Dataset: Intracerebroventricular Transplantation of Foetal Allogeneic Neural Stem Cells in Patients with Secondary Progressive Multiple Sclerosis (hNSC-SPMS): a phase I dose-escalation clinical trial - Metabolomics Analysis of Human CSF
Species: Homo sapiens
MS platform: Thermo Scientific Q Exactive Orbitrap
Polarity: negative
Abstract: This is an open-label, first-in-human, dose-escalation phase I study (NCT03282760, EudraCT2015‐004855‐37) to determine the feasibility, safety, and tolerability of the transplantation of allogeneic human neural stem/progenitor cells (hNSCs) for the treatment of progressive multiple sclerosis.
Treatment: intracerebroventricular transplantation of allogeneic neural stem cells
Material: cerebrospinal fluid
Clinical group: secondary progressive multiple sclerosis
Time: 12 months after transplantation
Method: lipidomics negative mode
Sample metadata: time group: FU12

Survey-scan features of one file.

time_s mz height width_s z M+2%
75 320.198 1.3e4 4 - -
75 138.074 1.1e4 12 - -
75 165.085 1.1e4 4 - -
76 234.871 2.0e4 8 - -
76 595.100 1.7e4 10 - -
76 301.167 1.7e4 6 - -
76 191.118 1.5e4 11 - -
76 184.009 1.3e4 32 - -
76 291.008 1.0e4 2 - -
76 137.071 1.0e5 3 - -
76 140.071 7.8e4 8 - -
76 223.381 5.7e4 2 - -
76 223.676 3.7e4 3 - -
76 281.249 2.1e4 20 - -
76 145.097 9.9e3 5 - -
76 305.198 9.8e3 5 - -
76 187.108 9.0e3 3 - -
77 194.905 3.7e4 30 - -
77 227.004 2.0e4 5 - -
77 247.120 1.9e4 11 - -
77 218.129 1.4e4 3 - -
77 157.061 1.3e4 53 - -
77 214.109 1.2e4 6 - -
77 128.071 8.5e3 4 - -
77 200.128 1.9e4 12 - -
77 522.083 1.5e4 8 - -
77 282.995 1.4e4 2 - -
77 221.104 1.4e4 3 - -
77 209.067 1.3e4 7 - -
77 202.029 5.9e4 8 - -
77 160.935 1.6e4 3 - -
77 199.098 1.1e4 8 - -
77 163.050 8.3e3 5 - -
78 140.070 8.5e4 2 - -
78 509.119 1.8e4 21 - -
78 183.138 1.2e4 8 - -
78 196.061 9.3e3 3 - -
78 210.113 1.9e4 42 - -
78 154.050 1.7e4 20 - -
78 746.137 1.6e4 22 - -
